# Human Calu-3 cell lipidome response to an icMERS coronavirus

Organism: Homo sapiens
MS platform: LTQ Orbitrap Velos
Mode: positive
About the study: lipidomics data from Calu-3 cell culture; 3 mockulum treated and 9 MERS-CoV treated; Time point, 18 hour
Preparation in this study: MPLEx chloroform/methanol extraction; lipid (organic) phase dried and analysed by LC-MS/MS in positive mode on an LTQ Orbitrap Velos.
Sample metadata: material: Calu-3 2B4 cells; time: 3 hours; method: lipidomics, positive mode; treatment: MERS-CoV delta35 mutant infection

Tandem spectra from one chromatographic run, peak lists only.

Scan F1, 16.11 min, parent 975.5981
- high (above 30% of base peak): 375.1407	376.1378	431.2043	432.2307	487.3328	488.3226	489.3068
- mid (5-30%): 262.9867	319.0463	320.0482	377.1373	433.2017
- low (below 5%): 263.9619	486.5355

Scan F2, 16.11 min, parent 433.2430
- high (above 30% of base peak): 193.1009	320.1117	321.1148	377.1777
- mid (5-30%): 98.9838	105.0331	244.9968	264.0502	265.0518	319.1100	376.1748	377.0874	431.2208
- low (below 5%): 375.1587

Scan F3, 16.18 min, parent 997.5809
- high (above 30% of base peak): 509.4236	510.3350	511.4183
- mid (5-30%): 980.7799
- low (below 5%): 531.3455	941.4651	979.8241

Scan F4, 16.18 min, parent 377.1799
- high (above 30% of base peak): 264.0495	265.0517	302.1859	321.1146
- mid (5-30%): 209.1279	263.0461	292.2019	293.1851	294.1881	303.1889	320.1114	358.2434	377.1764
- low (below 5%): 128.0360

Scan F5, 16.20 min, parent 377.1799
- high (above 30% of base peak): 320.1573	321.1558
- mid (5-30%): 227.2061	319.2035
- low (below 5%): 264.0833	265.0607	359.3484

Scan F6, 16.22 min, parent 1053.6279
- high (above 30% of base peak): 546.3471	993.5436
- mid (5-30%): 485.3436	531.3729	549.2848	566.5380	567.4247	762.6022	968.5900	995.7491	997.4360	1018.4736	1035.5922	1036.6116

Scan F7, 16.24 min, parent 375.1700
- high (above 30% of base peak): 263.0465	319.1089	375.1717

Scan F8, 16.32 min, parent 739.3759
- high (above 30% of base peak): 441.3826	487.2876	542.6071	545.2916	546.4670	641.4347	654.4326	661.5524	677.1574	679.5349	681.4842	695.0668	721.4275	722.4865

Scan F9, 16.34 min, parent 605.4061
- high (above 30% of base peak): 547.3929
- mid (5-30%): 265.2924	267.2900	509.4122	520.4045	531.6437	545.3624	546.3732	587.5004	588.4575
- low (below 5%): 321.3469	504.3673	548.3997	569.3416

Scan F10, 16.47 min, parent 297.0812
- high (above 30% of base peak): 279.2197	280.3085	281.0815
- mid (5-30%): 219.1277	225.2080	261.2569	262.2412
- low (below 5%): 151.1620	181.1562	183.1677	207.1180	233.1505	234.1976	251.1910

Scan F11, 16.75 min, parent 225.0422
- high (above 30% of base peak): 207.0949	208.9756
- mid (5-30%): 105.0284	123.0694	137.0574	151.1549	165.0165	168.0579	179.1561	182.1966	183.0378	189.2360	197.2013	208.0831

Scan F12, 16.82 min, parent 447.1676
- high (above 30% of base peak): 335.1389	391.1123
- mid (5-30%): 159.0558	215.1082	223.0100	241.1666	258.9949	271.1565	279.0815	289.2448	429.3818	430.8774
- low (below 5%): 141.0115	205.0366

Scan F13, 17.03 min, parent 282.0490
- high (above 30% of base peak): 247.2095	264.2350	265.2064
- mid (5-30%): 212.1867	246.2028	263.2758
- low (below 5%): 149.0713	151.1202	167.1319	170.1231	184.1212	198.1826	226.2072	245.2434

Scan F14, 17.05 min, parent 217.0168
- high (above 30% of base peak): 121.0161	133.0505	135.0713	147.0174	155.0480	157.0202	161.0602	173.0581	175.1029	199.1168
- mid (5-30%): 109.0900	118.9648	175.9719	189.1855

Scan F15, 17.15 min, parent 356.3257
- high (above 30% of base peak): 296.1664	320.2987	338.3311	339.2668
- mid (5-30%): 267.1150	268.1595	273.2401	280.2791	282.2317	298.3072	300.2286	310.2496	311.1624	314.2871

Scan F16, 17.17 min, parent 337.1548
- high (above 30% of base peak): 319.3033
- mid (5-30%): 163.0927	204.9670	245.2264	263.2629	277.0966	279.1663	291.1921	295.0382	301.3115	320.2779
- low (below 5%): 203.2492	225.0305	309.2655

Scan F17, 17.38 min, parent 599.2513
- high (above 30% of base peak): 313.1194	543.1896	599.2520
- mid (5-30%): 184.0730	283.1088	369.1820	487.1266
- low (below 5%): 175.0147	181.0259	227.0465	231.0782	257.0568

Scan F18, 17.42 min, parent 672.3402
- high (above 30% of base peak): 617.3502	655.5149
- mid (5-30%): 561.2825	574.5357	587.5812	596.4813	611.9588	614.3376	633.7397	637.5381	654.3681
- low (below 5%): 552.4361	573.1635	591.3393

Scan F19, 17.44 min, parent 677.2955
- high (above 30% of base peak): 621.2492
- mid (5-30%): 409.2206	471.1809	472.2102	592.3745	622.3688	659.3372
- low (below 5%): 410.1666	564.4579	617.2798	626.8877	660.4062	666.1445

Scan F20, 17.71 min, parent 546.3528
- high (above 30% of base peak): 183.9590	528.3420	529.3685
- mid (5-30%): 459.2675
- low (below 5%): 441.2901	461.0256	485.2959	503.1553	538.0669

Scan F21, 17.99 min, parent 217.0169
- high (above 30% of base peak): 121.1104	133.0825	135.0075	147.1256	155.0317	157.0662	161.0835	173.0228	175.1495	189.2094	199.1445
- mid (5-30%): 119.0153	123.1377	176.0113

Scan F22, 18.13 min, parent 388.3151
- high (above 30% of base peak): 370.2936	371.2624
- mid (5-30%): 328.2567	329.7495	332.3166	333.1506	343.3631	345.1056	346.3798	379.8878
- low (below 5%): 276.1976	282.2587	304.1761	331.2248

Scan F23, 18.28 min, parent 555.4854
- high (above 30% of base peak): 261.1906	278.2147
- mid (5-30%): 243.1365	415.3540	495.1942	537.4672	538.4736	546.9109
- low (below 5%): 163.0680	328.1570	414.2009	497.3158	498.2244	539.4677

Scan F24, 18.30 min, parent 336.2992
- high (above 30% of base peak): 318.2464	319.2565
- mid (5-30%): 182.0132	185.9738	198.0826	207.1145	209.9935	249.0908	252.0332	276.2023	280.2328	290.7249	294.3223	304.2663

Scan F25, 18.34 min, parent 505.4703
- high (above 30% of base peak): 278.1834	279.2750	365.3684	422.1674	446.4932	488.3147	489.3004
- mid (5-30%): 261.2092	363.2992	419.3651	421.1969	424.2076	447.4142	450.3116

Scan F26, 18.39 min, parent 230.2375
- high (above 30% of base peak): 88.0268	89.0530	102.0225	103.0333
- mid (5-30%): 74.0514	86.0408	100.0470	116.0848	117.0117	130.0860	131.0782	144.1780	145.1183	159.1373

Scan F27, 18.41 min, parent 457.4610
- high (above 30% of base peak): 228.2206	229.2039	230.1876
- low (below 5%): 439.3966

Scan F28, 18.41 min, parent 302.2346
- high (above 30% of base peak): 302.2350
- low (below 5%): 97.0586	106.8822	118.9182	132.8268	136.1804	203.1115

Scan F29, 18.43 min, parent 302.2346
- high (above 30% of base peak): 285.2110
- mid (5-30%): 201.2264	266.2468	267.2887	284.2025
- low (below 5%): 109.1342	145.1420	175.1128	186.9595	208.1760	241.2799	242.2490	243.3019	260.2147

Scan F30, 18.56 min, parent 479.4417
- high (above 30% of base peak): 250.1819	251.1978	252.1753	419.2986	420.3306	461.3380
- mid (5-30%): 228.2559	273.0432	367.2335	418.4947	421.3108	435.2989	443.5191	462.3548
